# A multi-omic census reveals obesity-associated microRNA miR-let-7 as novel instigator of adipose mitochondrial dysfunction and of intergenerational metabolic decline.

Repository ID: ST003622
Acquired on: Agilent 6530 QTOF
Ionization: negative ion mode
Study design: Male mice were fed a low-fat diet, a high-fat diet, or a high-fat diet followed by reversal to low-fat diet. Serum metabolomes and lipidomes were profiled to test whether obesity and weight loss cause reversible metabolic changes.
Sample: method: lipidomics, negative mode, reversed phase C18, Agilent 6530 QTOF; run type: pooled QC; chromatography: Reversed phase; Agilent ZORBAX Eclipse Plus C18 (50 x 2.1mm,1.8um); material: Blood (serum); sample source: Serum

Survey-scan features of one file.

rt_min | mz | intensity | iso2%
3.80 | 277.184 | 8.2e2 | -
3.81 | 421.156 | 1.7e3 | -
3.81 | 1004.538 | 9.4e2 | -
3.81 | 113.100 | 8.6e2 | -
3.82 | 601.468 | 1.9e3 | -
3.82 | 778.516 | 1.2e3 | -
3.82 | 217.122 | 9.0e2 | -
3.82 | 130.944 | 1.0e3 | -
3.83 | 627.017 | 1.4e3 | -
3.84 | 241.218 | 8.3e2 | -
3.84 | 306.028 | 1.1e3 | -
3.84 | 633.034 | 8.3e2 | -
3.85 | 376.104 | 9.2e2 | -
3.85 | 621.001 | 8.4e2 | -
3.85 | 589.662 | 1.8e3 | -
3.85 | 589.728 | 9.6e2 | -
3.85 | 179.057 | 8.5e2 | -
3.88 | 555.289 | 8.7e2 | -
3.88 | 227.200 | 8.6e2 | -
3.90 | 239.091 | 1.4e3 | -
3.90 | 807.501 | 1.1e3 | -
3.90 | 225.009 | 9.2e2 | -
3.90 | 389.294 | 1.2e3 | -
3.90 | 421.157 | 1.1e3 | -
3.91 | 606.364 | 1.0e3 | -
3.91 | 657.358 | 8.4e2 | -
3.91 | 181.071 | 8.4e2 | -
3.92 | 523.388 | 1.1e3 | -
3.92 | 341.110 | 1.1e3 | -
3.92 | 714.502 | 1.5e3 | -
3.92 | 306.027 | 1.1e3 | -
3.93 | 113.072 | 1.5e3 | -
3.93 | 121.031 | 1.1e3 | -
3.93 | 101.002 | 1.2e3 | -
3.93 | 633.035 | 9.1e2 | -
3.94 | 762.505 | 1.3e3 | -
3.94 | 359.294 | 1.2e3 | -
3.94 | 391.279 | 1.1e3 | -
3.94 | 219.006 | 9.1e2 | -
3.94 | 305.216 | 8.4e2 | -
3.95 | 293.179 | 1.6e3 | -
3.95 | 874.587 | 1.5e3 | 28
3.95 | 389.290 | 1.2e3 | -
3.95 | 337.232 | 1.2e3 | -
3.95 | 805.986 | 1.6e3 | -
3.95 | 738.506 | 1.3e3 | -
3.95 | 983.008 | 1.1e3 | -
3.96 | 225.002 | 1.2e3 | -
3.96 | 233.030 | 1.2e3 | -
3.96 | 621.001 | 8.8e2 | -
3.97 | 600.469 | 1.0e3 | -
3.97 | 143.023 | 1.9e3 | -
3.98 | 277.182 | 9.0e2 | -
3.98 | 551.032 | 1.5e3 | -
3.98 | 165.041 | 1.3e3 | -
3.98 | 225.061 | 1.0e3 | -
3.98 | 373.010 | 1.3e3 | -
3.98 | 240.061 | 1.3e3 | -
3.98 | 297.276 | 1.2e3 | -
3.98 | 217.123 | 8.4e2 | -
3.99 | 313.081 | 1.4e3 | -
3.99 | 269.247 | 1.2e3 | -
3.99 | 101.003 | 9.8e2 | -
4.01 | 291.010 | 9.1e2 | -
4.01 | 277.186 | 9.0e2 | -
4.02 | 615.484 | 1.9e3 | -
4.02 | 113.071 | 1.6e3 | -
4.02 | 901.545 | 9.4e2 | -
4.03 | 283.035 | 8.3e2 | -
4.03 | 155.000 | 1.0e3 | -
4.03 | 655.424 | 9.2e2 | -
4.03 | 421.155 | 1.4e3 | -
4.04 | 397.329 | 9.2e2 | -
4.04 | 763.554 | 1.2e3 | -
4.04 | 217.122 | 8.8e2 | -
4.05 | 761.554 | 1.4e3 | -
4.05 | 373.014 | 9.9e2 | -
4.05 | 616.479 | 9.4e2 | -
4.05 | 626.481 | 1.1e3 | -
4.07 | 1081.698 | 1.2e3 | -
4.07 | 241.215 | 8.9e2 | -
4.07 | 389.294 | 8.8e2 | -
4.07 | 113.100 | 8.7e2 | -
4.08 | 740.521 | 1.3e3 | -
4.08 | 119.156 | 1.2e3 | -
4.08 | 666.470 | 1.7e3 | -
4.08 | 709.019 | 8.5e2 | -
4.08 | 113.073 | 1.6e3 | -
4.08 | 423.145 | 9.2e2 | -
4.09 | 1082.700 | 9.1e2 | -
4.09 | 997.523 | 8.6e2 | -
4.09 | 764.527 | 1.9e3 | 27
4.09 | 309.175 | 1.8e3 | -
4.10 | 423.325 | 1.1e3 | -
4.10 | 422.139 | 9.5e2 | -
4.10 | 335.295 | 1.3e3 | -
4.10 | 225.005 | 1.1e3 | -
4.10 | 374.993 | 8.6e2 | -
4.10 | 101.001 | 1.0e3 | -
4.11 | 686.519 | 1.4e3 | -
4.11 | 397.226 | 9.8e2 | -
4.11 | 365.267 | 1.1e3 | -
4.12 | 788.523 | 1.2e3 | -
4.12 | 155.006 | 8.5e2 | -
4.12 | 353.202 | 1.4e3 | -
4.12 | 197.963 | 1.3e3 | -
4.12 | 1079.681 | 9.3e2 | -
4.12 | 227.201 | 8.2e2 | -
4.13 | 423.328 | 1.4e3 | -
4.13 | 305.214 | 1.3e3 | -
4.13 | 340.123 | 8.2e2 | -
4.13 | 291.199 | 1.3e3 | -
4.13 | 337.227 | 1.0e3 | -
4.13 | 423.148 | 9.9e2 | -
4.13 | 181.069 | 9.3e2 | -
4.14 | 1103.527 | 1.6e3 | -
4.14 | 1037.491 | 1.3e3 | 26
4.14 | 397.333 | 9.6e2 | -
4.14 | 1015.513 | 9.4e2 | -
4.15 | 918.611 | 1.4e3 | 23
4.15 | 1225.742 | 1.2e3 | 39
4.15 | 1119.492 | 1.0e3 | -
4.15 | 311.172 | 8.6e2 | -
4.15 | 113.100 | 8.4e2 | -
4.16 | 397.332 | 1.1e3 | -
4.16 | 771.517 | 1.0e3 | -
4.16 | 684.484 | 1.4e3 | -
4.16 | 227.199 | 8.4e2 | -
4.17 | 239.087 | 1.5e3 | -
4.17 | 282.252 | 1.3e3 | -
4.17 | 179.058 | 1.1e3 | -
4.17 | 718.546 | 9.5e2 | -
4.17 | 217.122 | 8.4e2 | -
4.18 | 283.038 | 9.8e2 | -
4.18 | 401.137 | 8.7e2 | -
4.18 | 209.004 | 8.7e2 | -
4.19 | 819.522 | 9.7e2 | -
4.19 | 181.071 | 1.1e3 | -
4.20 | 685.518 | 8.8e2 | -
4.20 | 341.110 | 1.8e3 | -
4.20 | 401.130 | 1.0e3 | -
4.20 | 373.014 | 8.8e2 | -
4.20 | 923.583 | 1.9e3 | -
4.20 | 859.760 | 1.1e3 | -
4.21 | 461.362 | 1.6e3 | -
4.21 | 941.536 | 1.6e3 | -
4.21 | 389.291 | 1.1e3 | -
4.21 | 233.031 | 9.0e2 | -
4.21 | 101.000 | 1.1e3 | -
4.22 | 101.003 | 1.3e3 | -
4.22 | 925.590 | 9.2e2 | -
4.22 | 1001.609 | 1.8e3 | 41
4.22 | 277.181 | 1.0e3 | -
4.22 | 462.369 | 9.3e2 | -
4.22 | 862.546 | 9.2e2 | -
4.22 | 499.171 | 1.6e3 | -
4.22 | 155.001 | 8.8e2 | -
4.26 | 1047.545 | 1.2e3 | -
4.26 | 942.539 | 9.8e2 | -
4.26 | 121.031 | 9.4e2 | -
4.26 | 907.533 | 1.7e3 | -
4.26 | 430.157 | 1.0e3 | -
4.27 | 225.005 | 1.2e3 | -
4.27 | 130.944 | 8.6e2 | -
4.27 | 1129.540 | 9.8e2 | -
4.28 | 400.146 | 1.4e3 | -
4.28 | 337.229 | 1.0e3 | -
4.28 | 749.568 | 1.2e3 | -
4.28 | 155.000 | 8.5e2 | -
4.28 | 911.569 | 8.3e2 | -
4.29 | 340.123 | 8.2e2 | -
4.30 | 422.137 | 1.2e3 | -
4.30 | 489.278 | 1.5e3 | -
4.30 | 401.132 | 1.1e3 | -
4.30 | 179.056 | 8.8e2 | -
4.31 | 239.095 | 1.7e3 | -
4.31 | 309.179 | 1.3e3 | -
4.31 | 829.567 | 1.1e3 | -
4.31 | 197.051 | 9.0e2 | -
4.31 | 227.202 | 8.7e2 | -
4.31 | 779.587 | 8.5e2 | -
4.32 | 769.501 | 1.2e3 | -
4.32 | 423.144 | 9.8e2 | -
4.32 | 1065.690 | 8.3e2 | -
4.32 | 373.012 | 1.1e3 | -
4.32 | 454.118 | 1.0e3 | -
4.32 | 375.183 | 8.7e2 | -
4.32 | 269.247 | 8.5e2 | -
4.32 | 628.497 | 1.4e3 | -
4.32 | 309.175 | 1.2e3 | -
4.32 | 415.307 | 9.0e2 | -
4.33 | 466.311 | 1.6e3 | -
4.33 | 777.574 | 1.5e3 | -
4.33 | 335.036 | 9.0e2 | -
4.33 | 113.072 | 1.6e3 | -
4.33 | 847.536 | 1.4e3 | -
4.34 | 1064.691 | 1.5e3 | -
4.35 | 150.999 | 9.5e2 | -
4.35 | 848.540 | 8.6e2 | -
4.35 | 291.009 | 1.3e3 | -
4.35 | 341.108 | 1.3e3 | -
4.35 | 374.994 | 8.6e2 | -
4.39 | 422.139 | 9.9e2 | -
4.39 | 397.331 | 8.8e2 | -
4.40 | 59.077 | 1.7e3 | -
4.40 | 150.999 | 8.9e2 | -
4.40 | 742.538 | 1.2e3 | -
4.40 | 121.032 | 8.3e2 | -
4.41 | 309.174 | 1.4e3 | -
4.41 | 197.053 | 9.8e2 | -
4.41 | 285.180 | 8.4e2 | -
4.42 | 101.933 | 8.5e2 | -
4.42 | 393.296 | 1.4e3 | -
4.42 | 773.533 | 9.6e2 | -
4.43 | 721.501 | 1.2e3 | -
4.44 | 767.537 | 8.8e2 | -
4.45 | 545.014 | 1.7e3 | -
4.45 | 771.529 | 1.4e3 | -
4.45 | 709.018 | 1.3e3 | -
4.45 | 306.028 | 1.1e3 | -
4.45 | 816.550 | 9.8e2 | -
4.45 | 217.122 | 8.8e2 | -
4.45 | 785.578 | 8.5e2 | -
4.45 | 337.229 | 8.4e2 | -
4.45 | 822.590 | 1.6e3 | 25
4.45 | 256.235 | 1.4e3 | -
4.45 | 766.536 | 1.3e3 | -
4.45 | 253.032 | 1.1e3 | -
4.46 | 795.555 | 1.8e3 | -
4.46 | 732.774 | 1.5e3 | -
4.46 | 101.000 | 1.3e3 | -
4.46 | 633.034 | 9.7e2 | -
4.46 | 874.584 | 9.2e2 | -
4.46 | 101.935 | 8.3e2 | -
4.46 | 209.003 | 8.3e2 | -
4.50 | 279.231 | 1.1e3 | -
4.50 | 620.998 | 9.6e2 | -
4.50 | 712.918 | 9.2e2 | -
4.53 | 913.581 | 1.1e3 | -
4.53 | 240.061 | 1.1e3 | -
4.53 | 870.545 | 1.0e3 | -
4.53 | 373.009 | 9.7e2 | -
4.53 | 138.020 | 8.8e2 | -
4.55 | 812.543 | 1.9e3 | -
4.55 | 340.125 | 1.1e3 | -
4.55 | 773.542 | 9.6e2 | -
4.57 | 919.570 | 1.4e3 | -
4.57 | 737.536 | 1.3e3 | -
4.57 | 401.138 | 8.3e2 | -
4.57 | 172.033 | 8.2e2 | -
4.62 | 461.363 | 1.9e3 | -
4.62 | 744.559 | 1.1e3 | -
4.65 | 454.118 | 1.2e3 | -
4.65 | 997.560 | 9.0e2 | -
4.67 | 1065.523 | 1.6e3 | -
4.67 | 779.561 | 1.0e3 | -
4.67 | 983.525 | 9.7e2 | -
4.67 | 1021.528 | 9.6e2 | -
4.69 | 1043.537 | 1.9e3 | -
4.69 | 1213.558 | 8.8e2 | -
4.71 | 711.517 | 1.7e3 | -
4.71 | 1131.560 | 1.6e3 | 33
4.71 | 1147.526 | 1.2e3 | -
4.71 | 777.557 | 1.6e3 | -
4.71 | 764.552 | 1.3e3 | -
4.71 | 325.312 | 1.1e3 | -
4.71 | 978.567 | 1.0e3 | -
4.71 | 765.541 | 9.6e2 | -
4.71 | 1066.526 | 8.8e2 | -
4.71 | 874.559 | 8.6e2 | -
4.72 | 269.246 | 1.2e3 | -
4.72 | 944.556 | 1.1e3 | -
4.74 | 796.556 | 1.6e3 | -
4.74 | 718.561 | 9.6e2 | -
4.74 | 284.269 | 8.4e2 | -
4.79 | 276.993 | 1.6e3 | -
4.79 | 499.172 | 1.5e3 | -
4.79 | 325.188 | 1.4e3 | -
4.79 | 155.002 | 1.4e3 | -
4.79 | 378.100 | 1.4e3 | -
4.79 | 113.989 | 1.3e3 | -
4.79 | 430.158 | 1.3e3 | -
4.79 | 855.541 | 1.2e3 | -
4.79 | 475.209 | 1.1e3 | -
4.79 | 365.265 | 1.1e3 | -
4.79 | 352.212 | 8.5e2 | -
4.79 | 363.321 | 8.4e2 | -
4.80 | 545.014 | 1.9e3 | -
4.80 | 279.232 | 1.8e3 | -
4.80 | 113.071 | 1.8e3 | -
4.80 | 397.227 | 1.7e3 | -
4.80 | 373.202 | 1.7e3 | -
4.80 | 763.585 | 1.7e3 | -
4.80 | 154.999 | 1.7e3 | -
4.80 | 151.000 | 1.7e3 | -
4.80 | 373.012 | 1.6e3 | -
4.80 | 174.002 | 1.5e3 | -
4.80 | 297.083 | 1.4e3 | -
4.80 | 363.249 | 1.4e3 | -
4.80 | 430.155 | 1.4e3 | -
4.80 | 335.035 | 1.3e3 | -
4.80 | 659.511 | 1.3e3 | -
4.80 | 347.149 | 1.3e3 | -
4.80 | 359.188 | 1.2e3 | -
4.80 | 441.251 | 1.2e3 | -
4.80 | 456.996 | 1.2e3 | -
4.80 | 627.019 | 1.2e3 | -
4.80 | 113.100 | 1.1e3 | -
4.80 | 135.030 | 1.1e3 | -
4.80 | 128.035 | 1.0e3 | -
4.80 | 447.036 | 9.8e2 | -
4.80 | 539.370 | 9.7e2 | -
4.80 | 376.180 | 9.5e2 | -
4.80 | 335.221 | 8.7e2 | -
4.80 | 253.144 | 8.4e2 | -
4.80 | 421.158 | 2.0e3 | -
4.80 | 181.071 | 1.9e3 | -
4.80 | 920.565 | 1.8e3 | -
4.80 | 559.471 | 1.8e3 | -
4.80 | 276.991 | 1.7e3 | -
4.80 | 449.152 | 1.7e3 | -
4.80 | 253.035 | 1.6e3 | -
4.80 | 130.944 | 1.3e3 | -
4.80 | 557.455 | 1.3e3 | -
4.80 | 551.033 | 1.2e3 | -
4.80 | 160.060 | 1.2e3 | -
4.80 | 538.995 | 1.1e3 | -
4.80 | 134.046 | 1.1e3 | -
4.80 | 105.018 | 9.4e2 | -
4.80 | 365.036 | 8.7e2 | -
4.80 | 485.280 | 8.7e2 | -
4.85 | 101.001 | 1.6e3 | -
4.85 | 795.542 | 9.0e2 | -
4.85 | 466.307 | 8.6e2 | -
4.91 | 760.492 | 1.8e3 | -
4.91 | 425.364 | 1.7e3 | -
4.91 | 826.558 | 1.6e3 | -
4.91 | 225.004 | 1.5e3 | -
4.91 | 241.216 | 1.3e3 | -
4.91 | 954.565 | 1.1e3 | -
4.91 | 850.559 | 9.4e2 | -
4.93 | 1004.580 | 1.5e3 | -
4.93 | 744.556 | 1.4e3 | -
4.93 | 766.532 | 1.1e3 | -
4.93 | 269.096 | 8.9e2 | -
4.95 | 217.121 | 9.1e2 | -
4.95 | 121.034 | 8.3e2 | -
5.00 | 970.570 | 1.7e3 | -
5.00 | 227.202 | 1.2e3 | -
5.00 | 197.049 | 1.0e3 | -
5.05 | 409.311 | 1.7e3 | -
5.05 | 570.505 | 1.4e3 | -
5.05 | 282.251 | 1.2e3 | -
5.06 | 165.040 | 1.5e3 | -
5.06 | 256.236 | 1.5e3 | -
5.06 | 375.181 | 1.4e3 | -
5.06 | 225.060 | 1.4e3 | -
5.06 | 852.572 | 1.0e3 | -
5.06 | 577.445 | 1.0e3 | -
5.06 | 253.029 | 8.5e2 | -
5.08 | 974.567 | 1.9e3 | 26
5.08 | 568.495 | 8.7e2 | -
5.11 | 1656.139 | 1.0e3 | -
5.11 | 688.493 | 9.0e2 | -
5.17 | 778.540 | 1.0e3 | -
5.20 | 895.564 | 1.9e3 | -
5.20 | 850.562 | 1.6e3 | -
5.20 | 845.578 | 8.6e2 | -
5.21 | 156.028 | 9.0e2 | -
5.21 | 918.550 | 1.8e3 | -
5.21 | 337.235 | 1.7e3 | -
5.21 | 805.574 | 1.5e3 | -
5.22 | 901.596 | 1.1e3 | -
5.22 | 999.572 | 8.8e2 | -
5.23 | 790.603 | 1.8e3 | -
5.23 | 234.976 | 1.9e3 | -
5.23 | 998.564 | 1.2e3 | -
5.23 | 335.219 | 9.1e2 | -
5.23 | 236.973 | 8.6e2 | -
5.24 | 375.177 | 1.0e3 | -
5.24 | 787.524 | 8.6e2 | -
5.24 | 887.572 | 8.6e2 | -
5.25 | 1004.581 | 1.3e3 | -
5.26 | 241.215 | 8.3e2 | -
5.26 | 1625.151 | 1.1e3 | -
5.26 | 352.216 | 9.5e2 | -
5.26 | 186.038 | 8.3e2 | -
5.27 | 872.597 | 9.4e2 | -
5.27 | 1005.586 | 9.1e2 | -
5.27 | 915.588 | 1.1e3 | -
5.28 | 768.551 | 1.8e3 | -
5.28 | 489.276 | 9.8e2 | -
5.28 | 594.507 | 9.4e2 | -
5.30 | 655.529 | 1.6e3 | -
5.32 | 874.577 | 1.9e3 | -
5.32 | 577.448 | 1.1e3 | -
5.32 | 1000.580 | 8.7e2 | -
5.33 | 552.499 | 2.0e3 | -
5.33 | 972.594 | 1.9e3 | -
5.33 | 241.218 | 9.7e2 | -
